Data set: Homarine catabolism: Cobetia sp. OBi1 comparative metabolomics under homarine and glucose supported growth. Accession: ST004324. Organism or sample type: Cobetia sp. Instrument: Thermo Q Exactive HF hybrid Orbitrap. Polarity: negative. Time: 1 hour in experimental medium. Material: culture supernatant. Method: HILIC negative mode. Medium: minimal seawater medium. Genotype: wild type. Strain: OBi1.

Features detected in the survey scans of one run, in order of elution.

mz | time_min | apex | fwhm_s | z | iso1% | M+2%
118.040 | 8.19 | 2.3e5 | 16 | - | - | -
136.891 | 8.19 | 1.3e5 | 13 | - | - | -
336.899 | 8.19 | 1.3e5 | 24 | - | - | -
160.051 | 8.19 | 9.8e4 | 9 | - | - | -
169.834 | 8.19 | 7.4e4 | 10 | - | - | -
74.992 | 8.19 | 7.1e4 | 9 | - | - | -
116.024 | 8.19 | 7.0e4 | 18 | - | - | -
96.969 | 8.20 | 4.0e5 | 14 | - | - | -
134.894 | 8.20 | 3.9e5 | 12 | - | - | -
209.934 | 8.20 | 2.5e5 | 15 | - | - | -
235.921 | 8.20 | 1.6e5 | 14 | - | - | -
211.931 | 8.20 | 9.9e4 | 16 | - | - | -
168.836 | 8.20 | 8.7e4 | 8 | - | - | -
297.047 | 8.20 | 7.9e4 | 9 | - | - | -
132.867 | 8.20 | 6.8e4 | 7 | - | - | -
187.062 | 8.22 | 9.2e4 | 15 | - | - | -
288.909 | 8.23 | 4.0e5 | 17 | - | - | -
68.013 | 8.23 | 3.5e5 | 9 | - | - | -
107.043 | 8.23 | 2.2e5 | 17 | - | - | -
295.050 | 8.23 | 2.2e5 | 16 | - | - | -
66.009 | 8.23 | 1.5e5 | 16 | - | - | -
127.076 | 8.23 | 1.1e5 | 13 | - | - | -
92.927 | 8.23 | 6.9e4 | 7 | - | - | -
130.956 | 8.23 | 6.4e4 | 10 | - | - | -
120.056 | 8.25 | 3.9e5 | 17 | - | - | -
171.066 | 8.25 | 3.2e5 | 15 | - | - | -
148.051 | 8.25 | 2.9e5 | 16 | - | - | -
364.890 | 8.25 | 1.9e5 | 17 | - | - | -
93.008 | 8.25 | 1.5e5 | 12 | - | - | -
170.833 | 8.25 | 1.1e5 | 13 | - | - | -
216.089 | 8.25 | 8.4e4 | 9 | - | - | -
161.083 | 8.25 | 8.2e4 | 5 | - | - | -
135.055 | 8.25 | 7.6e4 | 16 | - | - | -
215.068 | 8.25 | 6.9e4 | 7 | - | - | -
84.019 | 8.25 | 6.5e4 | 5 | - | - | -
100.003 | 8.25 | 6.3e4 | 24 | - | - | -
212.928 | 8.26 | 9.4e4 | 7 | - | - | -
289.909 | 8.26 | 9.3e4 | 11 | - | - | -
206.009 | 8.26 | 6.5e4 | 13 | - | - | -
156.996 | 8.26 | 6.2e4 | 5 | - | - | -
124.121 | 8.28 | 3.7e5 | 15 | - | - | -
287.912 | 8.28 | 1.5e5 | 14 | - | - | -
188.035 | 8.28 | 7.2e4 | 11 | - | - | -
152.046 | 8.28 | 6.3e4 | 7 | - | - | -
177.981 | 8.29 | 2.6e5 | 13 | - | - | -
173.046 | 8.29 | 1.0e5 | 15 | - | - | -
143.071 | 8.29 | 8.4e4 | 20 | - | - | -
129.030 | 8.29 | 8.3e4 | 7 | - | - | -
150.030 | 8.29 | 8.2e4 | 9 | - | - | -
202.073 | 8.29 | 7.7e4 | 13 | - | - | -
146.035 | 8.29 | 6.3e4 | 20 | - | - | -
366.887 | 8.31 | 6.8e4 | 18 | - | - | -
138.940 | 8.34 | 1.0e5 | 22 | - | - | -
115.003 | 8.34 | 8.2e4 | 69 | - | - | -
135.044 | 8.36 | 1.9e5 | 12 | - | - | -
135.035 | 8.37 | 8.4e4 | 25 | - | - | -
159.011 | 8.37 | 7.9e4 | 13 | - | - | -
179.034 | 8.40 | 4.8e5 | 13 | - | - | -
242.046 | 8.40 | 1.0e5 | 13 | - | - | -
165.981 | 8.40 | 6.1e4 | 7 | - | - | -
362.919 | 8.42 | 8.7e4 | 7 | - | - | -
200.997 | 8.42 | 8.3e4 | 19 | - | - | -
239.096 | 8.42 | 7.2e4 | 17 | - | - | -
299.092 | 8.42 | 6.7e4 | 6 | - | - | -
145.051 | 8.43 | 5.1e5 | 6 | - | - | -
121.051 | 8.43 | 3.5e5 | 6 | - | - | -
163.062 | 8.43 | 3.5e5 | 6 | - | - | -
110.975 | 8.43 | 2.2e5 | 12 | - | - | -
93.044 | 8.43 | 2.2e5 | 10 | - | - | -
150.067 | 8.43 | 1.9e5 | 10 | - | - | -
177.078 | 8.43 | 1.7e5 | 5 | - | - | -
205.025 | 8.43 | 1.2e5 | 13 | - | - | -
190.073 | 8.43 | 1.0e5 | 7 | - | - | -
185.083 | 8.43 | 7.6e4 | 6 | - | - | -
136.051 | 8.45 | 3.3e5 | 6 | - | - | -
108.019 | 8.45 | 1.2e5 | 5 | - | - | -
100.039 | 8.45 | 1.2e5 | 37 | - | - | -
284.941 | 8.45 | 8.8e4 | 6 | - | - | -
227.162 | 8.45 | 8.3e4 | 11 | - | - | -
135.029 | 8.46 | 3.0e5 | 13 | - | - | -
212.132 | 8.46 | 1.1e5 | 9 | - | - | -
188.101 | 8.46 | 8.2e4 | 11 | - | - | -
158.016 | 8.46 | 7.5e4 | 9 | - | - | -
130.040 | 8.48 | 3.3e5 | 5 | - | - | -
105.045 | 8.48 | 2.9e5 | 6 | - | - | -
125.035 | 8.48 | 1.3e5 | 11 | - | - | -
94.992 | 8.48 | 1.1e5 | 4 | - | - | -
90.009 | 8.48 | 7.4e4 | 7 | - | - | -
172.007 | 8.48 | 6.2e4 | 8 | - | - | -
114.935 | 8.51 | 8.6e4 | 12 | - | - | -
312.173 | 8.54 | 8.0e4 | 42 | - | - | -
187.935 | 8.56 | 1.9e5 | 12 | - | - | -
189.933 | 8.57 | 1.9e5 | 11 | - | - | -
239.140 | 8.57 | 1.1e5 | 19 | - | - | -
164.035 | 8.57 | 9.4e4 | 17 | - | - | -
66.009 | 8.60 | 3.2e5 | 5 | - | - | -
184.002 | 8.60 | 1.0e5 | 10 | - | - | -
227.159 | 8.62 | 1.1e5 | 18 | - | - | -
128.034 | 8.62 | 1.0e5 | 38 | - | - | -
311.902 | 8.63 | 1.0e5 | 16 | - | - | -
94.992 | 8.63 | 9.4e4 | 8 | - | - | -
129.055 | 8.63 | 8.6e4 | 27 | - | - | -
107.037 | 8.63 | 7.8e4 | 5 | - | - | -
326.188 | 8.65 | 7.7e4 | 14 | - | - | -
82.960 | 8.65 | 6.9e4 | 6 | - | - | -
136.941 | 8.65 | 6.2e4 | 19 | - | - | -
171.067 | 8.66 | 3.1e5 | 10 | - | - | -
354.996 | 8.66 | 3.1e5 | 15 | - | - | -
186.078 | 8.66 | 2.5e5 | 28 | - | - | -
96.056 | 8.66 | 1.6e5 | 6 | - | - | -
132.029 | 8.66 | 1.2e5 | 12 | - | - | -
108.019 | 8.66 | 1.2e5 | 19 | - | - | -
108.056 | 8.66 | 9.9e4 | 12 | - | - | -
169.098 | 8.66 | 9.4e4 | 47 | - | - | -
133.040 | 8.66 | 8.7e4 | 6 | - | - | -
165.077 | 8.66 | 8.3e4 | 7 | - | - | -
191.093 | 8.66 | 7.6e4 | 11 | - | - | -
190.073 | 8.66 | 7.6e4 | 8 | - | - | -
68.013 | 8.68 | 3.3e5 | 20 | - | - | -
136.051 | 8.68 | 3.2e5 | 22 | - | - | -
489.035 | 8.68 | 3.0e5 | 52 | - | - | -
65.997 | 8.68 | 2.5e5 | 14 | - | - | -
135.055 | 8.68 | 8.6e4 | 8 | - | - | -
413.049 | 8.69 | 4.6e5 | 16 | 1 | 23 | -
170.004 | 8.69 | 8.0e4 | 10 | - | - | -
161.083 | 8.69 | 8.0e4 | 12 | - | - | -
376.978 | 8.71 | 1.3e5 | 18 | - | - | -
227.057 | 8.71 | 9.7e4 | 28 | - | - | -
179.997 | 8.71 | 8.0e4 | 13 | - | - | -
100.003 | 8.74 | 7.2e4 | 13 | - | - | -
412.058 | 8.76 | 1.8e5 | 43 | - | - | -
178.493 | 8.76 | 1.1e5 | 15 | - | - | -
227.157 | 8.76 | 8.4e4 | 8 | - | - | -
249.970 | 8.76 | 8.3e4 | 58 | - | - | -
497.174 | 8.76 | 7.8e4 | 9 | - | - | -
490.036 | 8.76 | 7.2e4 | 17 | - | - | -
239.096 | 8.76 | 6.8e4 | 7 | - | - | -
370.869 | 8.77 | 7.4e4 | 20 | - | - | -
406.903 | 8.79 | 1.5e5 | 26 | - | - | -
198.078 | 8.79 | 1.1e5 | 5 | - | - | -
210.079 | 8.79 | 9.9e4 | 13 | - | - | -
185.082 | 8.79 | 9.8e4 | 13 | - | - | -
119.061 | 8.79 | 8.1e4 | 18 | - | - | -
184.937 | 8.80 | 1.2e5 | 27 | - | - | -
172.062 | 8.82 | 8.7e4 | 6 | - | - | -
336.899 | 8.83 | 1.1e5 | 22 | - | - | -
96.008 | 8.85 | 1.5e5 | 17 | - | - | -
61.017 | 8.86 | 1.4e5 | 18 | - | - | -
221.023 | 8.86 | 9.4e4 | 11 | - | - | -
141.937 | 8.88 | 8.4e4 | 47 | - | - | -
205.997 | 8.90 | 3.5e5 | 15 | - | - | -
206.163 | 8.90 | 1.1e5 | 27 | - | - | -
136.942 | 8.90 | 7.6e4 | 17 | - | - | -
136.948 | 8.91 | 1.7e5 | 45 | - | - | -
341.023 | 8.93 | 1.3e5 | 13 | - | - | -
206.995 | 8.93 | 6.5e4 | 8 | - | - | -
82.029 | 8.94 | 4.9e5 | 4 | - | - | -
163.062 | 8.94 | 4.1e5 | 4 | - | - | -
147.067 | 8.94 | 2.7e5 | 8 | - | - | -
175.062 | 8.94 | 2.2e5 | 5 | - | - | -
121.099 | 8.94 | 1.2e5 | 5 | - | - | -
190.073 | 8.94 | 1.2e5 | 14 | - | - | -
202.073 | 8.94 | 1.1e5 | 8 | - | - | -
135.067 | 8.94 | 9.7e4 | 8 | - | - | -
173.046 | 8.94 | 7.6e4 | 14 | - | - | -
117.091 | 8.94 | 6.3e4 | 9 | - | - | -
129.055 | 8.94 | 6.2e4 | 15 | - | - | -
115.003 | 8.96 | 4.9e5 | 5 | - | - | -
227.160 | 8.96 | 1.2e5 | 12 | - | - | -
172.007 | 8.97 | 7.7e4 | 16 | - | - | -
63.961 | 8.97 | 6.4e4 | 5 | - | - | -
191.493 | 8.99 | 1.4e5 | 14 | - | - | -
249.970 | 9.00 | 1.1e5 | 27 | - | - | -
138.940 | 9.00 | 1.0e5 | 41 | - | - | -
87.019 | 9.00 | 9.5e4 | 70 | - | - | -
124.040 | 9.00 | 6.4e4 | 10 | - | - | -
96.975 | 9.02 | 1.9e5 | 9 | - | - | -
121.099 | 9.02 | 1.8e5 | 10 | - | - | -
154.087 | 9.05 | 7.9e4 | 10 | - | - | -
82.960 | 9.05 | 7.4e4 | 9 | - | - | -
190.014 | 9.06 | 3.4e5 | 13 | - | - | -
61.115 | 9.06 | 3.0e5 | 23 | - | - | -
146.024 | 9.06 | 1.9e5 | 17 | - | - | -
288.909 | 9.06 | 7.9e4 | 29 | - | - | -
166.050 | 9.08 | 7.3e4 | 6 | - | - | -
130.040 | 9.09 | 4.9e5 | 5 | - | - | -
121.051 | 9.09 | 4.6e5 | 6 | - | - | -
171.067 | 9.09 | 4.4e5 | 5 | - | - | -
136.051 | 9.09 | 4.2e5 | 6 | - | - | -
118.040 | 9.09 | 3.7e5 | 5 | - | - | -
159.067 | 9.09 | 3.6e5 | 4 | - | - | -
123.055 | 9.09 | 3.2e5 | 15 | - | - | -
122.035 | 9.09 | 3.0e5 | 5 | - | - | -
134.035 | 9.09 | 3.0e5 | 6 | - | - | -
133.051 | 9.09 | 3.0e5 | 5 | - | - | -
144.056 | 9.09 | 2.2e5 | 4 | - | - | -
162.067 | 9.09 | 2.2e5 | 6 | - | - | -
111.019 | 9.09 | 1.4e5 | 21 | - | - | -
161.082 | 9.09 | 1.3e5 | 7 | - | - | -
203.093 | 9.09 | 1.2e5 | 11 | - | - | -
225.089 | 9.09 | 1.1e5 | 10 | - | - | -
173.046 | 9.09 | 1.1e5 | 5 | - | - | -
191.056 | 9.09 | 1.1e5 | 15 | - | - | -
133.040 | 9.09 | 9.8e4 | 9 | - | - | -
174.067 | 9.09 | 9.1e4 | 6 | - | - | -
110.043 | 9.09 | 8.2e4 | 5 | - | - | -
135.067 | 9.09 | 7.1e4 | 5 | - | - | -
120.056 | 9.11 | 5.1e5 | 8 | - | - | -
105.045 | 9.11 | 5.1e5 | 5 | - | - | -
148.051 | 9.11 | 4.4e5 | 5 | - | - | -
157.051 | 9.11 | 3.6e5 | 5 | - | - | -
150.066 | 9.11 | 3.4e5 | 6 | - | - | -
186.078 | 9.11 | 2.8e5 | 8 | - | - | -
146.072 | 9.11 | 2.7e5 | 4 | - | - | -
175.062 | 9.11 | 2.6e5 | 5 | - | - | -
173.083 | 9.11 | 2.0e5 | 4 | - | - | -
172.062 | 9.11 | 2.0e5 | 5 | - | - | -
177.078 | 9.11 | 1.9e5 | 5 | - | - | -
121.040 | 9.11 | 1.4e5 | 12 | - | - | -
116.024 | 9.11 | 1.1e5 | 17 | - | - | -
482.957 | 9.11 | 8.4e4 | 13 | - | - | -
203.002 | 9.11 | 8.2e4 | 14 | - | - | -
195.016 | 9.11 | 6.3e4 | 8 | - | - | -
159.077 | 9.12 | 4.0e5 | 21 | - | - | -
232.009 | 9.12 | 3.3e5 | 12 | - | - | -
200.986 | 9.12 | 2.6e5 | 15 | - | - | -
185.010 | 9.12 | 8.4e4 | 11 | - | - | -
109.941 | 9.14 | 2.7e5 | 97 | - | - | -
251.995 | 9.14 | 1.6e5 | 14 | - | - | -
116.006 | 9.16 | 2.1e5 | 14 | - | - | -
162.019 | 9.16 | 1.1e5 | 14 | - | - | -
227.160 | 9.16 | 1.0e5 | 7 | - | - | -
190.073 | 9.17 | 1.1e5 | 10 | - | - | -
483.016 | 9.17 | 7.4e4 | 5 | - | - | -
133.051 | 9.19 | 3.4e5 | 5 | - | - | -
124.051 | 9.19 | 2.0e5 | 6 | - | - | -
184.062 | 9.19 | 1.1e5 | 10 | - | - | -
283.630 | 9.19 | 8.0e4 | 62 | - | - | -
481.956 | 9.20 | 3.2e5 | 13 | - | - | -
229.029 | 9.20 | 1.1e5 | 18 | - | - | -
212.132 | 9.20 | 1.0e5 | 7 | - | - | -
232.017 | 9.20 | 8.3e4 | 7 | - | - | -
483.953 | 9.20 | 6.6e4 | 11 | - | - | -
291.988 | 9.22 | 6.6e4 | 11 | - | - | -
136.942 | 9.23 | 7.5e4 | 50 | - | - | -
207.030 | 9.25 | 1.4e5 | 12 | - | - | -
184.991 | 9.25 | 1.4e5 | 20 | - | - | -
100.003 | 9.26 | 8.8e4 | 13 | - | - | -
212.018 | 9.28 | 9.7e4 | 5 | - | - | -
141.937 | 9.28 | 8.1e4 | 20 | - | - | -
202.499 | 9.29 | 1.2e5 | 9 | - | - | -
139.937 | 9.31 | 2.5e5 | 110 | - | - | -
253.087 | 9.31 | 1.9e5 | 115 | - | - | -
108.044 | 9.31 | 9.3e4 | 11 | - | - | -
336.899 | 9.31 | 9.1e4 | 32 | - | - | -
152.035 | 9.32 | 1.2e5 | 13 | - | - | -
200.997 | 9.32 | 7.0e4 | 16 | - | - | -
124.041 | 9.32 | 6.3e4 | 8 | - | - | -
97.971 | 9.34 | 1.0e5 | 12 | - | - | -
269.942 | 9.36 | 2.1e5 | 11 | - | - | -
117.091 | 9.36 | 7.4e4 | 25 | - | - | -
258.922 | 9.37 | 7.4e4 | 14 | - | - | -
173.081 | 9.39 | 2.7e5 | 10 | - | - | -
347.919 | 9.39 | 1.3e5 | 14 | - | - | -
227.159 | 9.39 | 8.1e4 | 11 | - | - | -
129.030 | 9.39 | 7.4e4 | 10 | - | - | -
97.040 | 9.42 | 1.6e5 | 13 | - | - | -
146.035 | 9.42 | 8.9e4 | 10 | - | - | -
184.062 | 9.42 | 8.7e4 | 9 | - | - | -
170.996 | 9.42 | 7.3e4 | 5 | - | - | -
82.029 | 9.43 | 4.5e5 | 4 | - | - | -
148.051 | 9.43 | 4.5e5 | 5 | - | - | -
163.062 | 9.43 | 4.4e5 | 5 | - | - | -
118.040 | 9.43 | 4.3e5 | 6 | - | - | -
105.045 | 9.43 | 4.2e5 | 5 | - | - | -
136.051 | 9.43 | 4.2e5 | 7 | - | - | -
171.067 | 9.43 | 4.0e5 | 7 | - | - | -
131.035 | 9.43 | 4.0e5 | 6 | - | - | -
65.013 | 9.43 | 3.9e5 | 5 | - | - | -
122.035 | 9.43 | 3.7e5 | 4 | - | - | -
157.051 | 9.43 | 3.6e5 | 6 | - | - | -
68.013 | 9.43 | 3.4e5 | 5 | - | - | -
134.035 | 9.43 | 3.3e5 | 7 | - | - | -
133.051 | 9.43 | 3.3e5 | 6 | - | - | -
186.078 | 9.43 | 3.1e5 | 7 | - | - | -
159.067 | 9.43 | 3.0e5 | 6 | - | - | -
175.062 | 9.43 | 2.6e5 | 8 | - | - | -
66.009 | 9.43 | 2.5e5 | 3 | - | - | -
177.078 | 9.43 | 2.4e5 | 5 | - | - | -
110.035 | 9.43 | 2.3e5 | 8 | - | - | -
90.009 | 9.43 | 2.3e5 | 7 | - | - | -
147.067 | 9.43 | 2.2e5 | 6 | - | - | -
189.077 | 9.43 | 2.2e5 | 9 | - | - | -
124.051 | 9.43 | 2.2e5 | 5 | - | - | -
95.024 | 9.43 | 2.1e5 | 10 | - | - | -
162.067 | 9.43 | 2.1e5 | 8 | - | - | -
108.019 | 9.43 | 2.1e5 | 5 | - | - | -
198.078 | 9.43 | 2.0e5 | 5 | - | - | -
202.073 | 9.43 | 1.9e5 | 4 | - | - | -
187.062 | 9.43 | 1.9e5 | 5 | - | - | -
172.062 | 9.43 | 1.6e5 | 9 | - | - | -
93.008 | 9.43 | 1.5e5 | 13 | - | - | -
183.067 | 9.43 | 1.5e5 | 5 | - | - | -
160.051 | 9.43 | 1.5e5 | 8 | - | - | -
116.024 | 9.43 | 1.5e5 | 16 | - | - | -
121.040 | 9.43 | 1.4e5 | 34 | - | - | -
119.060 | 9.43 | 1.4e5 | 5 | - | - | -
108.056 | 9.43 | 1.4e5 | 11 | - | - | -
149.046 | 9.43 | 1.3e5 | 8 | - | - | -
210.079 | 9.43 | 1.3e5 | 7 | - | - | -
173.046 | 9.43 | 1.3e5 | 11 | - | - | -
137.035 | 9.43 | 1.3e5 | 6 | - | - | -
200.094 | 9.43 | 1.3e5 | 6 | - | - | -
133.040 | 9.43 | 1.2e5 | 7 | - | - | -
184.937 | 9.43 | 1.2e5 | 67 | - | - | -
156.056 | 9.43 | 1.2e5 | 5 | - | - | -
111.936 | 9.43 | 1.1e5 | 27 | - | - | -
216.089 | 9.43 | 1.1e5 | 4 | - | - | -
161.083 | 9.43 | 1.0e5 | 8 | - | - | -
111.019 | 9.43 | 1.0e5 | 17 | - | - | -
165.078 | 9.43 | 1.0e5 | 18 | - | - | -
190.073 | 9.43 | 9.3e4 | 9 | - | - | -
160.061 | 9.43 | 7.3e4 | 10 | - | - | -
179.997 | 9.45 | 1.9e5 | 12 | - | - | -
142.069 | 9.45 | 1.3e5 | 15 | - | - | -
191.094 | 9.45 | 7.6e4 | 9 | - | - | -
179.056 | 9.46 | 1.1e5 | 10 | - | - | -
61.017 | 9.48 | 1.2e5 | 6 | - | - | -
195.906 | 9.48 | 1.1e5 | 139 | - | - | -
239.140 | 9.48 | 6.2e4 | 6 | - | - | -
312.899 | 9.49 | 9.8e4 | 22 | - | - | -
96.969 | 9.49 | 9.6e4 | 17 | - | - | -
202.997 | 9.51 | 2.5e5 | 15 | - | - | -
258.921 | 9.52 | 6.5e4 | 10 | - | - | -
78.966 | 9.54 | 1.7e5 | 135 | - | - | -
227.155 | 9.54 | 1.2e5 | 56 | - | - | -
87.019 | 9.57 | 1.5e5 | 22 | - | - | -
473.283 | 9.57 | 9.5e4 | 32 | - | - | -
136.051 | 9.58 | 5.1e5 | 4 | - | - | -
92.024 | 9.58 | 4.8e5 | 5 | - | - | -
82.029 | 9.58 | 4.2e5 | 6 | - | - | -
148.051 | 9.58 | 3.9e5 | 5 | - | - | -
123.055 | 9.58 | 3.6e5 | 6 | - | - | -
134.035 | 9.58 | 3.1e5 | 11 | - | - | -
138.066 | 9.58 | 2.9e5 | 5 | - | - | -
149.046 | 9.58 | 1.8e5 | 16 | - | - | -
190.073 | 9.58 | 1.3e5 | 14 | - | - | -
96.008 | 9.58 | 9.6e4 | 11 | - | - | -
128.034 | 9.58 | 7.6e4 | 6 | - | - | -
152.046 | 9.58 | 7.2e4 | 5 | - | - | -
234.933 | 9.58 | 6.3e4 | 10 | - | - | -
172.007 | 9.58 | 6.2e4 | 16 | - | - | -
61.027 | 9.61 | 9.5e4 | 66 | - | - | -
326.188 | 9.61 | 6.8e4 | 9 | - | - | -
215.082 | 9.61 | 6.7e4 | 15 | - | - | -
239.140 | 9.61 | 6.3e4 | 10 | - | - | -
288.910 | 9.63 | 8.7e4 | 29 | - | - | -
63.961 | 9.63 | 6.3e4 | 9 | - | - | -
117.091 | 9.64 | 8.8e4 | 18 | - | - | -
133.040 | 9.64 | 7.3e4 | 12 | - | - | -
124.064 | 9.64 | 6.1e4 | 22 | - | - | -
203.093 | 9.66 | 9.7e4 | 26 | - | - | -
249.970 | 9.66 | 7.9e4 | 38 | - | - | -
173.046 | 9.67 | 1.0e5 | 13 | - | - | -
210.079 | 9.67 | 7.6e4 | 14 | - | - | -
130.027 | 9.69 | 1.0e5 | 16 | - | - | -
96.008 | 9.69 | 8.4e4 | 9 | - | - | -
200.997 | 9.69 | 6.9e4 | 19 | - | - | -
127.039 | 9.69 | 6.1e4 | 13 | - | - | -
61.001 | 9.71 | 2.2e5 | 10 | - | - | -
115.075 | 9.71 | 2.2e5 | 150 | - | - | -
131.036 | 9.72 | 3.9e5 | 6 | - | - | -
186.078 | 9.72 | 2.4e5 | 17 | - | - | -
172.062 | 9.72 | 1.7e5 | 6 | - | - | -
177.078 | 9.72 | 1.5e5 | 11 | - | - | -
198.078 | 9.72 | 1.4e5 | 15 | - | - | -
127.025 | 9.72 | 1.2e5 | 16 | - | - | -
183.067 | 9.72 | 8.8e4 | 8 | - | - | -
116.025 | 9.72 | 7.7e4 | 7 | - | - | -
108.039 | 9.72 | 7.6e4 | 6 | - | - | -
202.073 | 9.74 | 7.2e4 | 16 | - | - | -
388.114 | 9.74 | 6.2e4 | 12 | - | - | -
121.051 | 9.75 | 3.0e5 | 16 | - | - | -
144.056 | 9.75 | 1.1e5 | 22 | - | - | -
134.071 | 9.75 | 9.8e4 | 10 | - | - | -
79.956 | 9.75 | 9.1e4 | 28 | - | - | -
135.067 | 9.75 | 8.1e4 | 11 | - | - | -
96.969 | 9.75 | 6.8e4 | 13 | - | - | -
246.016 | 9.77 | 2.3e5 | 12 | - | - | -
301.998 | 9.77 | 2.1e5 | 13 | - | - | -
66.009 | 9.77 | 2.0e5 | 10 | - | - | -
379.976 | 9.77 | 1.4e5 | 13 | - | - | -
227.151 | 9.77 | 1.1e5 | 12 | - | - | -
155.009 | 9.77 | 8.9e4 | 12 | - | - | -
118.050 | 9.78 | 1.0e5 | 11 | - | - | -
228.089 | 9.78 | 6.4e4 | 9 | - | - | -
172.007 | 9.80 | 7.7e4 | 14 | - | - | -
134.972 | 9.81 | 6.7e4 | 11 | - | - | -
158.016 | 9.81 | 6.6e4 | 16 | - | - | -
168.050 | 9.89 | 8.7e4 | 7 | - | - | -
